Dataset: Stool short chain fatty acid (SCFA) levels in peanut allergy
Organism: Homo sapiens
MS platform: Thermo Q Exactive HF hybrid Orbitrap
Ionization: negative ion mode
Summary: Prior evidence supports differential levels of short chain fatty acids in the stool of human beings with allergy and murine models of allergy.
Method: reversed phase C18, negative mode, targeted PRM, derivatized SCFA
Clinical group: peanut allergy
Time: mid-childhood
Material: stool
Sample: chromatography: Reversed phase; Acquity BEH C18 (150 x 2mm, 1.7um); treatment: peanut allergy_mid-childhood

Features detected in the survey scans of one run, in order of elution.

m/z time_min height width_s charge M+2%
170.832 8.35 6.4e3 10 - -
309.870 8.36 6.8e3 10 - -
412.149 8.36 6.7e3 3 - -
187.060 8.36 6.7e3 15 - -
207.065 8.37 1.4e4 12 - -
359.133 8.38 8.2e3 5 - -
210.983 8.38 7.3e3 3 - -
318.952 8.38 6.2e3 11 - -
352.174 8.39 2.0e4 3 1 37
265.889 8.39 1.8e4 62 - -
197.081 8.39 8.9e3 27 - -
151.039 8.39 8.5e3 32 - -
225.915 8.39 6.3e3 12 - -
237.897 8.39 6.2e3 6 - -
358.141 8.39 2.0e4 22 - -
209.833 8.39 1.9e4 60 - -
160.914 8.39 1.2e4 15 - -
174.915 8.39 1.1e4 2 - -
458.143 8.39 1.0e4 3 - -
384.185 8.39 8.2e3 2 - -
288.914 8.39 7.7e3 3 - -
201.076 8.39 7.4e3 23 - -
437.848 8.39 6.3e3 6 - -
379.193 8.39 3.1e4 3 - -
257.139 8.39 1.7e4 7 - -
215.009 8.40 2.2e4 2 - -
259.155 8.40 1.7e4 5 - -
315.191 8.40 1.5e4 3 - -
325.111 8.40 1.5e4 10 - -
181.016 8.40 1.0e4 13 - -
369.905 8.40 7.6e3 16 - -
315.123 8.40 6.3e3 7 - -
385.975 8.40 1.3e4 3 - -
250.144 8.40 9.9e3 59 - -
234.157 8.40 6.3e3 13 - -
425.125 8.41 1.4e4 18 - -
391.176 8.41 7.7e3 5 - -
368.165 8.41 6.3e3 3 - -
338.099 8.42 6.7e3 3 - -
216.898 8.42 6.3e3 13 - -
376.187 8.42 1.6e4 3 - -
418.113 8.42 8.9e3 2 - -
295.079 8.42 8.4e3 23 - -
190.887 8.42 6.5e3 3 - -
373.905 8.42 6.2e3 2 - -
480.112 8.43 2.8e4 3 - -
238.046 8.43 1.2e4 6 - -
475.074 8.43 9.6e3 2 - -
324.120 8.44 1.2e4 3 - -
322.160 8.44 9.4e3 4 - -
425.161 8.44 8.4e3 7 - -
259.909 8.44 6.5e3 3 - -
237.955 8.44 6.2e3 8 - -
185.081 8.44 1.5e4 24 - -
345.170 8.44 9.3e3 6 - -
176.816 8.44 7.3e3 4 - -
401.117 8.44 6.9e3 4 - -
218.970 8.44 6.7e3 16 - -
330.146 8.44 6.5e3 5 - -
353.142 8.45 2.0e4 4 - -
180.928 8.45 9.3e3 7 - -
271.118 8.45 8.4e3 31 - -
266.994 8.45 6.7e3 5 - -
352.912 8.45 6.7e3 13 - -
183.026 8.45 6.2e3 3 - -
162.911 8.45 1.1e4 60 - -
174.998 8.45 9.4e3 3 - -
247.890 8.45 6.3e3 5 - -
237.897 8.46 6.1e3 19 - -
388.170 8.46 1.4e4 4 - -
169.833 8.46 8.3e3 21 - -
314.115 8.46 6.8e3 4 - -
169.049 8.46 6.4e3 23 - -
229.071 8.46 7.1e3 16 - -
479.133 8.47 9.0e3 10 - -
239.934 8.47 7.0e3 13 - -
306.073 8.47 2.6e4 3 - -
174.913 8.47 1.6e4 7 - -
243.160 8.47 1.0e4 13 - -
450.167 8.47 7.8e3 2 - -
162.018 8.47 6.9e3 2 - -
252.883 8.47 6.7e3 3 - -
283.101 8.48 6.6e3 6 - -
186.938 8.48 6.3e3 11 - -
285.080 8.48 6.3e3 4 - -
338.072 8.48 6.2e3 2 - -
336.075 8.48 2.0e4 3 - -
250.964 8.48 1.2e4 61 - -
400.909 8.48 7.9e3 42 - -
368.086 8.48 6.3e3 1 - -
295.881 8.48 6.2e3 6 - -
249.934 8.49 7.9e3 38 - -
202.960 8.49 6.5e3 7 - -
330.899 8.50 1.6e4 59 - -
299.132 8.50 7.7e3 6 - -
310.160 8.50 1.7e4 2 - -
339.908 8.50 1.0e4 59 - -
186.113 8.51 7.6e3 6 - -
307.141 8.51 2.0e4 3 - -
356.161 8.51 9.4e3 25 - -
331.155 8.52 1.4e4 8 - -
294.109 8.52 8.5e3 2 - -
198.922 8.52 6.1e3 8 - -
162.018 8.53 8.7e3 39 - -
315.110 8.53 7.7e3 3 - -
398.886 8.53 7.3e3 23 - -
153.867 8.53 6.3e3 12 - -
255.123 8.54 2.2e4 11 - -
252.115 8.54 1.3e4 3 - -
298.120 8.54 1.2e4 4 - -
373.169 8.54 8.4e3 14 - -
185.042 8.54 6.5e3 14 - -
216.898 8.55 7.0e3 10 - -
297.080 8.55 7.3e3 20 - -
267.886 8.56 7.0e3 23 - -
170.832 8.56 6.7e3 10 - -
424.911 8.56 6.4e3 6 - -
298.887 8.56 1.8e4 60 - -
215.926 8.56 7.3e3 3 - -
200.997 8.56 6.2e3 2 - -
297.116 8.57 2.5e4 6 - -
299.095 8.57 1.1e4 13 - -
470.142 8.57 8.2e3 3 - -
180.929 8.57 9.0e3 5 - -
263.889 8.57 8.2e3 17 - -
277.914 8.58 7.0e3 3 - -
463.122 8.58 6.2e3 2 - -
213.014 8.58 6.1e3 3 - -
174.914 8.58 1.6e4 4 - -
187.873 8.58 8.7e3 60 - -
177.905 8.58 6.5e3 6 - -
430.928 8.59 6.5e3 19 - -
293.884 8.59 1.7e4 60 - -
235.990 8.60 7.8e3 17 - -
180.930 8.60 7.7e3 2 - -
165.893 8.60 1.5e4 25 - -
356.924 8.60 9.4e3 60 - -
432.865 8.60 7.2e3 15 - -
353.142 8.60 2.1e4 8 - -
290.873 8.60 1.8e4 46 - -
371.117 8.60 9.8e3 7 - -
385.879 8.60 9.6e3 60 - -
464.878 8.60 7.1e3 19 - -
309.870 8.60 6.8e3 7 - -
396.881 8.60 6.3e3 6 - -
259.909 8.60 6.2e3 7 - -
174.915 8.61 9.0e3 2 - -
224.882 8.61 1.0e4 59 - -
366.930 8.61 6.5e3 2 - -
386.862 8.62 7.3e3 22 - -
202.960 8.62 6.7e3 5 - -
313.880 8.63 7.0e3 9 - -
160.914 8.63 1.2e4 22 - -
420.841 8.63 1.1e4 44 - -
215.926 8.63 6.7e3 4 - -
235.860 8.63 6.7e3 2 - -
247.074 8.64 1.5e4 15 - -
227.038 8.64 1.2e4 60 - -
269.139 8.64 8.8e3 15 - -
271.155 8.64 1.1e4 14 - -
178.814 8.64 9.0e3 30 - -
258.106 8.64 8.2e3 16 - -
236.979 8.64 6.6e3 11 - -
197.922 8.64 6.5e3 10 - -
266.994 8.64 6.1e3 9 - -
445.064 8.65 2.9e4 3 - -
487.002 8.65 1.4e4 3 - -
176.816 8.65 7.3e3 11 - -
491.069 8.65 1.5e4 3 - -
373.155 8.65 1.4e4 4 - -
485.073 8.65 9.5e3 2 - -
485.004 8.65 2.3e4 3 - -
485.082 8.65 1.5e4 3 - -
376.903 8.65 1.5e4 59 - -
485.994 8.65 1.4e4 4 - -
447.061 8.65 1.2e4 3 - -
219.922 8.65 8.5e3 5 - -
483.996 8.66 2.1e4 4 - -
346.136 8.66 1.2e4 3 - -
181.931 8.66 8.0e3 9 - -
378.147 8.66 7.7e3 2 - -
167.107 8.66 2.1e4 15 - -
472.083 8.66 1.6e4 3 - -
245.102 8.66 7.0e3 3 - -
415.060 8.66 7.0e3 3 - -
347.072 8.67 2.5e4 15 - -
339.163 8.67 1.5e4 48 - -
399.919 8.67 7.8e3 43 - -
309.870 8.67 7.2e3 8 - -
233.946 8.67 7.2e3 24 - -
342.872 8.67 6.4e3 1 - -
169.049 8.67 6.2e3 8 - -
174.915 8.67 9.5e3 2 - -
439.140 8.68 8.7e3 11 - -
283.100 8.68 8.3e3 14 - -
225.915 8.68 7.5e3 15 - -
155.873 8.68 7.2e3 8 - -
309.856 8.68 6.7e3 5 - -
249.904 8.68 1.4e4 60 - -
241.132 8.68 8.2e3 2 - -
380.237 8.69 1.9e4 14 - -
447.221 8.69 1.7e4 14 - -
341.055 8.69 1.2e4 14 - -
409.130 8.69 1.0e4 8 - -
201.076 8.69 7.8e3 8 - -
366.930 8.69 6.9e3 5 - -
182.920 8.69 6.8e3 3 - -
168.948 8.69 6.6e3 7 - -
397.130 8.69 6.8e3 7 - -
459.884 8.69 6.5e3 24 - -
324.942 8.69 6.1e3 20 - -
168.029 8.70 7.6e3 11 - -
414.156 8.70 6.4e3 1 - -
426.195 8.70 1.6e4 2 - -
242.874 8.70 1.2e4 11 - -
244.897 8.70 6.7e3 16 - -
239.934 8.70 6.6e3 5 - -
329.160 8.71 6.6e3 5 - -
385.938 8.71 7.6e3 7 - -
237.955 8.71 6.9e3 19 - -
154.989 8.71 6.1e3 2 - -
389.891 8.72 8.4e3 12 - -
265.910 8.72 6.5e3 21 - -
198.092 8.72 2.2e4 3 - -
250.887 8.72 1.6e4 60 - -
430.928 8.72 6.3e3 13 - -
180.929 8.73 9.9e3 7 - -
373.150 8.74 1.6e4 7 - -
341.160 8.74 9.5e3 8 - -
218.970 8.74 7.3e3 14 - -
269.056 8.75 1.3e4 13 - -
167.836 8.75 9.7e3 32 - -
361.202 8.75 8.8e3 3 - -
215.926 8.75 6.7e3 6 - -
280.088 8.75 1.1e4 14 - -
163.940 8.76 6.2e3 7 - -
247.890 8.76 6.5e3 23 - -
183.026 8.76 6.5e3 4 - -
425.161 8.77 1.7e4 7 - -
213.112 8.77 1.1e4 14 - -
353.200 8.77 7.6e3 27 - -
174.915 8.77 7.5e3 2 - -
180.930 8.77 6.7e3 2 - -
216.898 8.78 6.8e3 14 - -
433.836 8.78 6.5e3 5 - -
324.942 8.78 6.3e3 2 - -
319.889 8.78 7.5e3 12 - -
411.854 8.78 7.0e3 8 - -
170.832 8.79 7.2e3 23 - -
385.132 8.79 6.2e3 15 - -
169.833 8.80 7.2e3 19 - -
159.981 8.80 7.3e3 29 - -
264.880 8.81 9.7e3 3 - -
369.174 8.81 6.5e3 2 - -
233.966 8.81 9.6e3 3 - -
267.886 8.81 6.7e3 9 - -
154.989 8.81 6.5e3 16 - -
230.899 8.82 1.8e4 78 - -
255.033 8.82 9.3e3 59 - -
181.086 8.82 6.3e3 9 - -
473.217 8.82 1.6e4 3 - -
267.872 8.82 1.6e4 3 - -
183.026 8.82 7.7e3 3 - -
237.897 8.82 6.3e3 6 - -
174.914 8.83 1.7e4 11 - -
349.109 8.83 1.3e4 5 - -
359.133 8.83 7.7e3 8 - -
329.838 8.83 7.6e3 50 - -
224.912 8.83 6.6e3 12 - -
257.139 8.83 2.3e4 8 - -
353.142 8.83 2.1e4 8 - -
425.125 8.83 1.5e4 6 - -
416.229 8.83 1.1e4 3 - -
345.170 8.83 1.1e4 4 - -
198.922 8.83 7.6e3 9 - -
245.102 8.83 7.2e3 8 - -
227.128 8.84 1.4e4 7 - -
190.946 8.84 9.8e3 34 - -
477.189 8.84 9.5e3 2 - -
307.118 8.84 8.7e3 3 - -
288.914 8.84 7.9e3 31 - -
222.905 8.84 6.7e3 10 - -
310.862 8.84 6.2e3 7 - -
350.923 8.84 7.1e3 4 - -
151.039 8.84 7.0e3 3 - -
371.189 8.84 6.3e3 4 - -
201.076 8.84 6.3e3 6 - -
212.019 8.84 6.3e3 8 - -
184.894 8.84 6.1e3 6 - -
314.924 8.86 7.0e3 27 - -
464.878 8.86 6.9e3 5 - -
168.948 8.86 6.6e3 2 - -
327.973 8.86 7.1e3 24 - -
239.934 8.87 6.7e3 20 - -
197.922 8.88 7.0e3 3 - -
259.909 8.88 6.6e3 3 - -
202.960 8.88 6.2e3 10 - -
381.135 8.91 2.3e4 8 - -
322.140 8.91 1.3e4 3 - -
276.160 8.91 7.2e3 2 - -
244.985 8.91 6.3e3 23 - -
159.101 8.91 2.0e4 16 - -
312.935 8.91 6.7e3 7 - -
229.144 8.91 6.3e3 11 - -
237.955 8.91 6.3e3 5 - -
169.050 8.91 6.2e3 15 - -
174.997 8.92 1.6e4 2 - -
285.134 8.92 6.3e3 12 - -
294.885 8.92 1.3e4 60 - -
257.819 8.92 1.3e4 58 - -
175.968 8.92 1.2e4 59 - -
318.874 8.93 1.1e4 59 - -
257.175 8.93 7.6e3 15 - -
469.108 8.93 1.1e4 3 - -
309.870 8.93 6.2e3 1 - -
313.111 8.94 3.0e4 4 - -
372.156 8.94 2.3e4 16 - -
361.202 8.94 9.1e3 4 - -
340.203 8.94 7.9e3 26 - -
239.128 8.94 9.0e3 22 - -
425.161 8.95 2.1e4 6 - -
371.117 8.95 1.7e4 4 - -
180.029 8.95 1.1e4 16 - -
324.172 8.95 1.1e4 3 - -
168.029 8.95 6.2e3 7 - -
314.168 8.95 7.9e3 11 - -
187.060 8.95 7.4e3 9 - -
359.133 8.95 6.9e3 5 - -
377.218 8.95 6.8e3 12 - -
244.897 8.95 6.5e3 8 - -
187.941 8.95 6.3e3 4 - -
430.928 8.95 6.5e3 7 - -
452.193 8.96 9.9e3 2 - -
385.938 8.96 7.5e3 26 - -
255.123 8.96 6.6e3 15 - -
363.005 8.97 1.6e4 3 - -
173.117 8.97 8.0e3 32 - -
373.905 8.97 6.2e3 3 - -
305.098 8.98 1.5e4 4 - -
402.089 8.98 1.5e4 3 - -
304.088 8.98 1.3e4 3 - -
365.002 8.98 9.1e3 4 - -
259.155 8.98 1.2e4 4 - -
267.112 8.98 9.0e3 3 - -
344.144 8.99 1.3e4 3 - -
273.170 8.99 7.7e3 7 - -
233.946 8.99 7.5e3 18 - -
268.868 8.99 6.9e3 14 - -
433.836 8.99 6.3e3 5 - -
153.867 8.99 7.2e3 15 - -
409.130 9.00 2.3e4 5 - -
319.889 9.00 7.1e3 4 - -
389.891 9.00 6.8e3 18 - -
228.095 9.00 6.6e3 7 - -
244.897 9.01 6.5e3 4 - -
431.131 9.02 3.0e4 3 1 -
343.138 9.02 1.2e4 5 - -
199.939 9.03 7.2e3 14 - -
198.922 9.03 6.8e3 14 - -
357.155 9.03 6.6e3 7 - -
174.996 9.03 1.5e4 8 - -
181.015 9.03 1.0e4 11 - -
164.045 9.03 6.7e3 24 - -
283.155 9.03 6.5e3 8 - -
292.986 9.04 9.3e3 58 - -
261.892 9.04 9.5e3 10 - -
168.919 9.04 6.9e3 25 - -
312.935 9.04 6.4e3 12 - -
366.930 9.04 6.4e3 4 - -
392.869 9.05 6.7e3 14 - -
387.148 9.05 6.6e3 12 - -
312.099 9.05 6.4e3 5 - -
309.870 9.05 6.2e3 4 - -
267.848 9.05 1.3e4 60 - -
369.905 9.05 8.0e3 32 - -
471.202 9.05 7.4e3 2 - -
393.893 9.05 6.4e3 9 - -
162.838 9.05 6.1e3 2 - -
174.914 9.06 1.6e4 8 - -
328.130 9.06 8.3e3 5 - -
209.012 9.06 6.9e3 6 - -
387.106 9.06 8.1e3 4 - -
254.905 9.06 7.0e3 34 - -
377.866 9.06 6.4e3 5 - -
363.869 9.07 1.1e4 13 - -
180.929 9.07 9.5e3 13 - -
461.159 9.07 7.6e3 31 - -
295.881 9.07 7.1e3 18 - -
212.910 9.07 7.0e3 10 - -
358.177 9.07 2.7e4 6 - -
266.994 9.07 6.9e3 11 - -
182.899 9.08 1.7e4 59 - -
464.116 9.08 7.9e3 3 - -
201.076 9.08 6.3e3 10 - -
183.026 9.08 6.2e3 5 - -
425.161 9.09 1.8e4 5 - -
344.979 9.09 1.2e4 4 - -
457.111 9.09 1.0e4 5 - -
244.897 9.09 7.5e3 4 - -
214.107 9.09 7.2e3 7 - -
